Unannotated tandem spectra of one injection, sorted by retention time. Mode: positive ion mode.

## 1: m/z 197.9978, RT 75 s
major, 20-50%: m/z 158.9710 / 165.9751 / 175.9792 / 184.2333 / 188.0739 / 195.0244
dominant, 50-100%: m/z 138.9670 / 174.9889 / 197.9985

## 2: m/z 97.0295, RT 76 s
dominant, 50-100%: m/z 78.9987

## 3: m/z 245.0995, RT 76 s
trace, 0-5%: m/z 100.9901 / 216.9655 / 217.9622 / 227.0267
minor, 5-20%: m/z 167.9347 / 198.9644 / 209.9326 / 212.9167 / 229.1213
dominant, 50-100%: m/z 245.1006

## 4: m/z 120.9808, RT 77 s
trace, 0-5%: m/z 103.9742
minor, 5-20%: m/z 118.0661
major, 20-50%: m/z 102.9714 / 120.9791
dominant, 50-100%: m/z 84.9614

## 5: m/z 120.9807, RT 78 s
trace, 0-5%: m/z 85.0366
minor, 5-20%: m/z 102.0121 / 102.0252
dominant, 50-100%: m/z 84.9608 / 102.9709 / 120.9805

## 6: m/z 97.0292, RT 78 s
dominant, 50-100%: m/z 78.9963

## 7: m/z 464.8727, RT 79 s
major, 20-50%: m/z 188.0728 / 253.0340 / 275.8497 / 292.8716 / 314.8594 / 320.8831 / 332.8672 / 358.8506 / 370.8798 / 374.8250 / 376.8123 / 392.8303 / 410.8599 / 429.8573 / 430.8527 / 435.4027 / 447.8680 / 459.3420
dominant, 50-100%: m/z 368.8883 / 428.8546 / 446.8564 / 464.8743

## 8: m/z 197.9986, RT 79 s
minor, 5-20%: m/z 178.9747 / 192.9811
major, 20-50%: m/z 142.9305 / 152.0980 / 156.9758 / 176.9786 / 185.9599
dominant, 50-100%: m/z 84.9627 / 174.9840 / 198.0012

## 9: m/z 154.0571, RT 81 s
minor, 5-20%: m/z 106.9946 / 112.9878 / 113.0335 / 118.0966 / 119.0359 / 125.0002 / 131.0037 / 131.9716 / 132.0452 / 141.0493 / 142.9819 / 143.0197
dominant, 50-100%: m/z 154.0562

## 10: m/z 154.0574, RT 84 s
trace, 0-5%: m/z 96.9977 / 100.9938 / 113.9659 / 125.0005 / 136.0739
minor, 5-20%: m/z 101.0275 / 104.0311 / 110.0290 / 115.0152 / 131.0020 / 132.0466 / 136.9891 / 141.0524 / 142.9807 / 145.0223 / 151.0335
dominant, 50-100%: m/z 154.0574

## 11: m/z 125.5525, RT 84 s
major, 20-50%: m/z 78.9965 / 80.9912 / 96.0329 / 105.0364 / 107.9518
dominant, 50-100%: m/z 106.9935

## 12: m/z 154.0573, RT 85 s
trace, 0-5%: m/z 101.9549 / 106.9963 / 114.0326 / 119.0349 / 136.0715 / 151.0298
minor, 5-20%: m/z 100.9906 / 105.0391 / 132.0457 / 133.0175 / 141.0540 / 142.9900
dominant, 50-100%: m/z 154.0563

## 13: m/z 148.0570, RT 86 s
minor, 5-20%: m/z 94.9795 / 126.0454 / 130.0089 / 135.9821 / 139.0253
major, 20-50%: m/z 84.9592 / 148.0549
dominant, 50-100%: m/z 139.0509

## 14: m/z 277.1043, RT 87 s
minor, 5-20%: m/z 154.0576 / 194.9097 / 196.9092 / 200.9904 / 207.0241 / 212.9181 / 222.8867 / 231.0942 / 232.0949 / 234.9529 / 242.9023 / 248.9356 / 251.0842 / 252.9548 / 253.9667 / 257.9738 / 258.9302 / 260.9637 / 266.9508
major, 20-50%: m/z 230.9335 / 237.0715
dominant, 50-100%: m/z 277.1071

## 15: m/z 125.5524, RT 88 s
minor, 5-20%: m/z 97.0172
major, 20-50%: m/z 89.9611
dominant, 50-100%: m/z 84.9606 / 99.0074 / 102.9746 / 106.9916 / 115.0046

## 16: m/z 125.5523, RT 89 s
major, 20-50%: m/z 89.9607 / 97.0066 / 102.9700 / 106.0039 / 107.0095 / 107.9781 / 120.9828
dominant, 50-100%: m/z 84.9594 / 88.9552 / 105.0397

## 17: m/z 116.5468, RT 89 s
major, 20-50%: m/z 100.0392 / 106.4996
dominant, 50-100%: m/z 96.0362 / 105.5413 / 114.5434 / 116.5460

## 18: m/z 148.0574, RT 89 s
trace, 0-5%: m/z 118.1071
minor, 5-20%: m/z 84.9631 / 86.0157 / 92.9497 / 113.0176 / 130.0122 / 130.9669
major, 20-50%: m/z 102.9735 / 116.9837 / 120.9834 / 126.0444 / 148.0614
dominant, 50-100%: m/z 139.0503

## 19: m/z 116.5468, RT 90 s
dominant, 50-100%: m/z 114.0424 / 115.0067

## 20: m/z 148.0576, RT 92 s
minor, 5-20%: m/z 84.9595 / 88.9527
major, 20-50%: m/z 96.0738 / 102.9692 / 113.0360 / 124.0203 / 126.0455 / 130.0888 / 134.9422 / 144.9809 / 146.0284
dominant, 50-100%: m/z 114.0452 / 139.0536 / 148.0550

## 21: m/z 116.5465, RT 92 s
minor, 5-20%: m/z 108.9515
dominant, 50-100%: m/z 114.0468

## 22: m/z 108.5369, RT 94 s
minor, 5-20%: m/z 89.9651 / 90.9498
major, 20-50%: m/z 79.0175 / 90.5265 / 97.5125 / 99.5305
dominant, 50-100%: m/z 98.5139

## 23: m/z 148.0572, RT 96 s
major, 20-50%: m/z 84.9589 / 88.9453 / 106.9626 / 118.9998 / 134.9720 / 137.0294
dominant, 50-100%: m/z 125.0361 / 130.0056 / 139.0513 / 148.0563

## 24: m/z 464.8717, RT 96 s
major, 20-50%: m/z 169.1376 / 296.8445 / 332.8687 / 339.8503 / 350.8686 / 352.3091 / 357.8731 / 359.8925 / 375.8260 / 375.8678 / 398.3150 / 411.8387 / 444.8479
dominant, 50-100%: m/z 285.8566 / 314.8586 / 347.8061 / 368.8833 / 378.8855 / 392.8407 / 410.8433 / 428.8564 / 446.8669

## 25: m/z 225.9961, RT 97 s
trace, 0-5%: m/z 167.8169 / 168.9899 / 208.0184
minor, 5-20%: m/z 129.9800 / 143.9971 / 157.0817 / 166.9567 / 185.9697 / 191.0164 / 193.0180 / 201.9958 / 202.9761 / 207.9842 / 209.1585
major, 20-50%: m/z 225.9962
dominant, 50-100%: m/z 184.9688

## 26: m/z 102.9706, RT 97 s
trace, 0-5%: m/z 97.0299
minor, 5-20%: m/z 79.0180 / 88.0241
major, 20-50%: m/z 102.9698
dominant, 50-100%: m/z 84.9592

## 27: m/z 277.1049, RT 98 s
minor, 5-20%: m/z 182.9406 / 194.9059 / 198.9361 / 201.0420 / 205.9441 / 216.9415 / 235.9532 / 237.0697 / 248.9361 / 249.1055 / 250.9407 / 251.0782 / 252.9599 / 257.9655 / 258.9088 / 258.9663 / 260.9659 / 267.9455 / 269.9152 / 272.9782
major, 20-50%: m/z 234.9507
dominant, 50-100%: m/z 277.1051

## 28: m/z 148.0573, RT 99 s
minor, 5-20%: m/z 87.0288 / 88.9497 / 102.9688 / 113.0409 / 129.9606 / 130.0108 / 137.0547
major, 20-50%: m/z 104.0295 / 111.9678 / 117.0465 / 126.0462 / 129.0209 / 129.0571 / 136.9716 / 148.0544
dominant, 50-100%: m/z 84.9604 / 139.0507

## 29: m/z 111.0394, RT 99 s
minor, 5-20%: m/z 90.0427
major, 20-50%: m/z 79.0209 / 87.0029 / 99.0133
dominant, 50-100%: m/z 88.0225 / 97.0291 / 100.0328

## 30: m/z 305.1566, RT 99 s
trace, 0-5%: m/z 186.1178 / 193.0565 / 240.8978 / 266.9500 / 271.9455 / 282.9090 / 283.0159 / 287.1997
minor, 5-20%: m/z 191.0574 / 211.0681 / 215.8872 / 234.8972 / 241.9166 / 251.0790 / 268.9288 / 271.9703 / 277.0548 / 288.9275 / 294.9399 / 301.1853 / 302.8992
dominant, 50-100%: m/z 305.1569

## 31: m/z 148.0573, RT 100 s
trace, 0-5%: m/z 142.9485
minor, 5-20%: m/z 84.9620 / 86.0166 / 87.0468 / 102.9688 / 126.0231 / 128.9718 / 130.0071 / 133.0168 / 133.9815 / 142.9850
dominant, 50-100%: m/z 139.0518 / 148.0572

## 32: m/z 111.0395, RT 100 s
trace, 0-5%: m/z 91.9675
minor, 5-20%: m/z 75.9429 / 88.0220 / 109.0375
major, 20-50%: m/z 79.0169 / 91.0270 / 96.0060
dominant, 50-100%: m/z 97.0271

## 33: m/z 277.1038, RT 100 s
minor, 5-20%: m/z 198.9354 / 198.9764 / 205.0094 / 205.0889 / 206.8828 / 208.9223 / 212.9248 / 214.9176 / 219.0519 / 228.2643 / 230.9303 / 236.9493 / 237.0547 / 247.8858 / 254.1062 / 257.9664 / 260.9172 / 266.9504 / 269.9143
major, 20-50%: m/z 234.9534 / 252.9644
dominant, 50-100%: m/z 277.1030

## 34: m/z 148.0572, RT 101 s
minor, 5-20%: m/z 84.9582 / 96.0360 / 106.9901 / 114.0493 / 117.9765 / 125.9628 / 126.0471 / 130.9633 / 131.0035 / 138.9878 / 139.1136 / 142.9812
major, 20-50%: m/z 130.0079
dominant, 50-100%: m/z 139.0535 / 148.0572

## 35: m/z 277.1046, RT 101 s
trace, 0-5%: m/z 171.0354 / 194.9088 / 237.0617 / 239.8809 / 259.2779
minor, 5-20%: m/z 198.9330 / 199.9308 / 200.9268 / 212.9169 / 216.9413 / 230.9322 / 235.9706 / 248.9422 / 249.9874 / 250.9099 / 251.0807 / 251.9098 / 252.9615 / 266.9520 / 275.1069
major, 20-50%: m/z 234.9531
dominant, 50-100%: m/z 277.1061

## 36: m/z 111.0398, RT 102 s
minor, 5-20%: m/z 106.8811
major, 20-50%: m/z 91.0300 / 97.0329 / 100.0434 / 102.0318
dominant, 50-100%: m/z 88.0260

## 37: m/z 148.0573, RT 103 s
minor, 5-20%: m/z 84.9636 / 102.9671 / 126.0452 / 130.9899 / 133.9843 / 135.9780 / 139.1278 / 144.9785
major, 20-50%: m/z 148.0556
dominant, 50-100%: m/z 139.0519

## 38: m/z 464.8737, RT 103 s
major, 20-50%: m/z 285.1216 / 296.8452 / 314.8563 / 314.8961 / 351.8843 / 356.8174 / 359.1373 / 368.8876 / 369.3823 / 374.8221 / 386.9031 / 394.8353 / 395.4020 / 408.0534 / 410.8351 / 411.8514 / 418.1599
dominant, 50-100%: m/z 332.8659 / 392.8370 / 428.8496 / 446.8722 / 464.8672

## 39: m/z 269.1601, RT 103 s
minor, 5-20%: m/z 89.0687 / 119.0695 / 133.0889 / 145.0815 / 163.1127 / 179.0735 / 191.0267 / 198.9238 / 201.0724 / 204.9277 / 207.0620 / 209.0502 / 216.9450 / 227.0633 / 234.8867 / 239.1396 / 240.9188 / 244.9238 / 250.9336 / 269.1641
major, 20-50%: m/z 252.9681
dominant, 50-100%: m/z 234.9529

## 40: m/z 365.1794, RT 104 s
trace, 0-5%: m/z 231.2315 / 323.0056 / 351.8900
minor, 5-20%: m/z 111.0702 / 175.9336 / 194.0150 / 268.9734 / 279.9779 / 280.9088 / 295.0081 / 299.0921 / 303.1880 / 308.9002 / 310.8741 / 317.2114 / 328.8958 / 330.9003 / 331.8845 / 336.9164 / 338.9149 / 362.3992
dominant, 50-100%: m/z 365.1785

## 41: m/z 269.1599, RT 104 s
minor, 5-20%: m/z 101.0575 / 140.9152 / 151.0941 / 195.9108 / 198.9243 / 239.1535 / 239.9339 / 242.9197 / 244.9286 / 246.1059 / 250.9858 / 253.1254 / 254.0631 / 260.9084
major, 20-50%: m/z 89.0624 / 133.0854 / 216.9397 / 230.9292 / 250.9468
dominant, 50-100%: m/z 234.9535 / 252.9595 / 269.1626

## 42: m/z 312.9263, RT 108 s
minor, 5-20%: m/z 101.0587 / 145.0937 / 191.0412 / 236.8604 / 252.1632 / 262.0379 / 295.0066 / 306.9594
major, 20-50%: m/z 139.0520 / 179.0694 / 207.1201 / 239.1472 / 240.1646 / 253.9111 / 254.9063 / 258.8922 / 275.0769 / 276.9087 / 290.0013 / 295.9113
dominant, 50-100%: m/z 294.9200 / 312.9291

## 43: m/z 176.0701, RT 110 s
trace, 0-5%: m/z 106.9922 / 132.1458 / 140.0386 / 146.9680
minor, 5-20%: m/z 101.0263 / 106.9632 / 115.9664 / 125.0035 / 133.9787 / 137.0186 / 138.9630 / 141.9534 / 152.9975 / 154.0587 / 156.9715 / 157.9563 / 158.9662
dominant, 50-100%: m/z 176.0713

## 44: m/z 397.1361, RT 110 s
trace, 0-5%: m/z 157.0899 / 201.0454 / 237.0586 / 258.9094 / 259.0125 / 264.0925 / 264.8754 / 290.8933 / 292.8977 / 298.8816 / 300.8984 / 304.3092 / 308.1227 / 323.8513 / 395.0005
minor, 5-20%: m/z 175.0314 / 219.0504 / 263.0839 / 352.1365 / 353.1296
major, 20-50%: m/z 307.1064
dominant, 50-100%: m/z 351.1310

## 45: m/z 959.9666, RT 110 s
minor, 5-20%: m/z 867.8388
major, 20-50%: m/z 661.2518 / 713.9418 / 714.3159 / 944.0209
dominant, 50-100%: m/z 314.9231 / 688.2155 / 726.7112 / 748.7189 / 843.6805 / 874.2820 / 958.0060

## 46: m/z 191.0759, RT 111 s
trace, 0-5%: m/z 157.1795 / 182.9306
minor, 5-20%: m/z 84.9596 / 97.9906 / 125.9866 / 135.0091 / 144.0038 / 145.0191 / 145.0490 / 147.0458 / 156.9540 / 160.0547 / 170.0656 / 170.9728 / 171.9561 / 174.9768 / 175.0234 / 180.0168 / 181.0372 / 188.9767
major, 20-50%: m/z 162.0061
dominant, 50-100%: m/z 191.0745

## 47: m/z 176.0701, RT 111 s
trace, 0-5%: m/z 95.0235 / 97.9929 / 98.9996 / 99.9546 / 106.9938 / 112.9963 / 125.0020 / 133.9799 / 138.9546 / 139.0512 / 142.9816 / 146.1622 / 157.9887 / 172.9639
minor, 5-20%: m/z 132.0425 / 156.9735
major, 20-50%: m/z 154.0570
dominant, 50-100%: m/z 176.0711

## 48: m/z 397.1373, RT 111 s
trace, 0-5%: m/z 157.0844 / 187.0274 / 205.0332 / 219.0551 / 239.0747 / 245.0002 / 245.0699 / 251.0735 / 275.8550 / 281.0862 / 307.1493 / 317.3629 / 350.3265 / 377.3670 / 378.9446
minor, 5-20%: m/z 193.0382 / 263.0782 / 307.1125 / 352.1334 / 353.1392
dominant, 50-100%: m/z 351.1321

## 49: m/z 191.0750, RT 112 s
trace, 0-5%: m/z 160.0534
minor, 5-20%: m/z 84.9597 / 125.9894 / 126.0131 / 129.9565 / 132.0496 / 145.0175 / 173.1161 / 174.9776 / 181.0580
major, 20-50%: m/z 138.0427 / 162.0057
dominant, 50-100%: m/z 191.0733

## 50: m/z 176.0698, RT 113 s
trace, 0-5%: m/z 106.9905 / 116.9730 / 117.0397 / 125.0017 / 126.0424 / 132.0429 / 133.0502 / 135.0475 / 138.9670 / 141.0558 / 145.0505 / 148.0179 / 157.0189 / 157.9660 / 158.0015 / 159.0021 / 163.0291 / 163.0638 / 166.0612 / 169.1760
minor, 5-20%: m/z 154.0568
dominant, 50-100%: m/z 176.0703

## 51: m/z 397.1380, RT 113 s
trace, 0-5%: m/z 175.0240 / 219.0523 / 263.0773 / 281.0927
minor, 5-20%: m/z 307.1063 / 352.1384 / 353.1343
dominant, 50-100%: m/z 351.1331

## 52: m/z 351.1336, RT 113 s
major, 20-50%: m/z 205.0711 / 219.0540 / 234.9506 / 235.9635 / 237.0747 / 237.1083 / 247.9265 / 275.8612 / 302.2854 / 308.1110 / 323.8716 / 331.8826 / 336.8763 / 341.9679 / 349.1913
dominant, 50-100%: m/z 263.0735 / 282.9830 / 307.1047 / 320.9146 / 333.0236 / 349.1250 / 349.2298

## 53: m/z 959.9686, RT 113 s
trace, 0-5%: m/z 493.8112 / 758.4581
minor, 5-20%: m/z 506.8033 / 566.7866 / 608.7366 / 657.9548 / 670.0007 / 723.7173 / 739.7142 / 811.4218 / 861.0114 / 866.6826 / 916.6017 / 958.0052
major, 20-50%: m/z 511.7898 / 859.6620 / 873.6829
dominant, 50-100%: m/z 959.9594

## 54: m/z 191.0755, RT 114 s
trace, 0-5%: m/z 144.9998 / 166.9901 / 173.9764
minor, 5-20%: m/z 84.9586 / 107.0515 / 115.0970 / 120.9817 / 137.0075 / 143.9970 / 154.9496 / 155.0686 / 160.0563 / 162.0059 / 163.0200 / 165.9965 / 167.0692 / 169.0582 / 174.9644 / 175.0462 / 181.1329 / 183.1732
dominant, 50-100%: m/z 191.0748

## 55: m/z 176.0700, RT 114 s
trace, 0-5%: m/z 110.0318 / 132.0460 / 132.1105 / 137.0113 / 138.9622 / 139.9582 / 141.0456 / 141.9646 / 144.0480 / 145.0507 / 146.9569 / 156.9768 / 157.0635 / 158.0014 / 158.9736 / 160.0377 / 161.0164 / 164.0608 / 166.0610 / 172.9721
minor, 5-20%: m/z 154.0576
dominant, 50-100%: m/z 176.0707

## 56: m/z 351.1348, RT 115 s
minor, 5-20%: m/z 101.0906 / 131.0066 / 193.0439 / 234.9544 / 256.9678 / 260.8464 / 264.1309 / 269.9224 / 278.9209 / 291.8773 / 329.9008 / 332.2260 / 332.8824 / 333.0142 / 333.0793 / 333.8951 / 342.3912 / 349.1011 / 349.1497 / 349.1831
major, 20-50%: m/z 307.1039
dominant, 50-100%: m/z 351.1355

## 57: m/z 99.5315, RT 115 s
major, 20-50%: m/z 87.0056 / 96.0105 / 97.0298
dominant, 50-100%: m/z 88.0232

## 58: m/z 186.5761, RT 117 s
major, 20-50%: m/z 116.0015 / 124.0097 / 134.0542 / 134.9812 / 140.1055 / 141.1116 / 143.0403 / 143.9966 / 165.0350 / 166.0617 / 167.9956 / 173.9709 / 174.9811 / 175.9557 / 175.9853 / 176.0203 / 182.9803
dominant, 50-100%: m/z 83.0849 / 163.0157 / 175.0665 / 184.0695 / 185.0236

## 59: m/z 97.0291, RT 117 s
dominant, 50-100%: m/z 78.9966

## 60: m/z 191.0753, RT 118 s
minor, 5-20%: m/z 84.9596 / 125.9942 / 130.9993 / 131.0753 / 138.0453 / 143.9984 / 145.0516 / 162.0051 / 163.0286 / 174.9940 / 175.1031
major, 20-50%: m/z 160.0551
dominant, 50-100%: m/z 191.0747

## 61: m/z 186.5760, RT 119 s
minor, 5-20%: m/z 126.9901 / 163.1108 / 167.2040 / 185.0164
major, 20-50%: m/z 83.0840 / 84.9598 / 95.0846 / 123.0323 / 142.0210 / 145.9978 / 162.0126 / 164.0295 / 165.0007 / 166.0658 / 166.0915 / 170.1206 / 173.9691 / 176.0778
dominant, 50-100%: m/z 124.0080 / 152.0663 / 175.0693

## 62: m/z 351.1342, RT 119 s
minor, 5-20%: m/z 101.0619 / 174.9840 / 207.0607 / 233.0736 / 256.0600 / 258.8913 / 265.0840 / 269.1000 / 270.8720 / 289.1061 / 293.0250 / 303.2001 / 306.9989 / 314.3850 / 331.2025 / 343.8079 / 348.9088 / 349.1742 / 349.1986
major, 20-50%: m/z 263.0765 / 307.1106
dominant, 50-100%: m/z 351.1368

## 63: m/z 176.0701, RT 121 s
trace, 0-5%: m/z 91.0549 / 119.0336 / 123.0359 / 126.0414 / 128.9884 / 132.0429 / 133.0444 / 138.9669 / 139.0519 / 141.0519 / 145.0601 / 153.0558 / 156.9736 / 158.0037 / 159.0741 / 163.0298 / 167.0628 / 171.0328
major, 20-50%: m/z 154.0573
dominant, 50-100%: m/z 176.0698

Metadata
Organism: Homo sapiens
MS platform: maXis
Preparation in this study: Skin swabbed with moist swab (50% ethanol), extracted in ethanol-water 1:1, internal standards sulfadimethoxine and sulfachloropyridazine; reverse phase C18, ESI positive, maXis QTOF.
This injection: clinical group: healthy; method: C18 reverse phase, ESI positive, maXis; material: facial skin swab; extract: ethanol-water 1:1
Title: Shiseido skin samples
Repository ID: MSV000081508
